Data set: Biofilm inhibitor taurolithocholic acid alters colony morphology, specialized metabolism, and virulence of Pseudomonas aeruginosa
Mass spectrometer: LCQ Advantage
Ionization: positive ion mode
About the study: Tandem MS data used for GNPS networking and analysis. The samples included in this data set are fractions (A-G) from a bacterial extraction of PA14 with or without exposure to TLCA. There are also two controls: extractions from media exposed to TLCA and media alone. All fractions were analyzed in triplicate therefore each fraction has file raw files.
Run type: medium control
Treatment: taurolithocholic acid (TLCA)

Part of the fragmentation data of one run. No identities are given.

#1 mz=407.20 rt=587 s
strong (>30%): 164.91 166.64 182.36 259.95 265.05 276.47 278.57 294.73 305.01 346.74 347.79 351.03 362.73 368.70 381.92 389.13 389.98 398.47

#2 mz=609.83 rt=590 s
strong (>30%): 354.76
medium (5-30%): 238.48 284.62 298.50 370.58 372.32 386.45 576.66
weak (<5%): 282.59 488.76 592.59 609.83

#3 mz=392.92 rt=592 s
strong (>30%): 148.86 149.87 166.72 260.16 261.36 278.72 279.64
medium (5-30%): 150.89 167.59 168.52 280.70
weak (<5%): 112.56 113.64 164.70 180.88 255.89 259.00 374.58

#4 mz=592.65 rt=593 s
strong (>30%): 389.83 440.69 455.98 492.69 515.69 559.84 592.70
medium (5-30%): 253.20 403.65 420.89 444.98 465.06 466.71 475.78 477.27 479.68

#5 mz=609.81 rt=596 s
strong (>30%): 354.77
medium (5-30%): 238.38 284.64 298.53 370.67 372.42 386.43 576.74
weak (<5%): 268.87 414.74 488.68 592.37 609.66

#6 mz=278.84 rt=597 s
strong (>30%): 166.60 204.50 278.92
medium (5-30%): 148.73 150.02 215.77 222.42 258.67 260.82
weak (<5%): 144.36 162.90 164.93 218.63 219.78 220.92 249.28 261.68 266.29

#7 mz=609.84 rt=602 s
strong (>30%): 354.76
medium (5-30%): 238.40 284.59 298.55 370.72 372.43 386.32
weak (<5%): 282.57 576.74 592.47 609.78

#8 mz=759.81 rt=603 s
strong (>30%): 298.44 299.52 502.74 503.72
medium (5-30%): 266.82 282.30 300.51 355.87 358.42 359.52 428.77 429.75 430.80 504.68 741.62
weak (<5%): 283.40 360.47 414.78

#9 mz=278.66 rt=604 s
strong (>30%): 148.82 166.53 204.56 260.29 278.91
medium (5-30%): 122.05 156.57 172.69 181.48 203.55 231.81 233.53 234.90 242.98 249.70 262.23 265.28 268.62

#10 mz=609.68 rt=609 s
strong (>30%): 354.78
medium (5-30%): 284.64 298.44 370.83 372.41 386.43
weak (<5%): 238.68 268.89 354.17 414.63 576.72

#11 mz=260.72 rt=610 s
strong (>30%): 260.86
medium (5-30%): 135.82 224.77 232.84 242.54
weak (<5%): 148.98 154.64 170.97 174.55 182.71 184.43 196.56 203.01 206.89 212.71 218.36 233.64 245.71

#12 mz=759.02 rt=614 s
strong (>30%): 298.56 428.79 502.74
medium (5-30%): 266.80 282.57 297.84 299.54 312.48 354.88 358.42 359.59 414.74 429.75 503.68 740.57
weak (<5%): 267.76 280.81 534.46
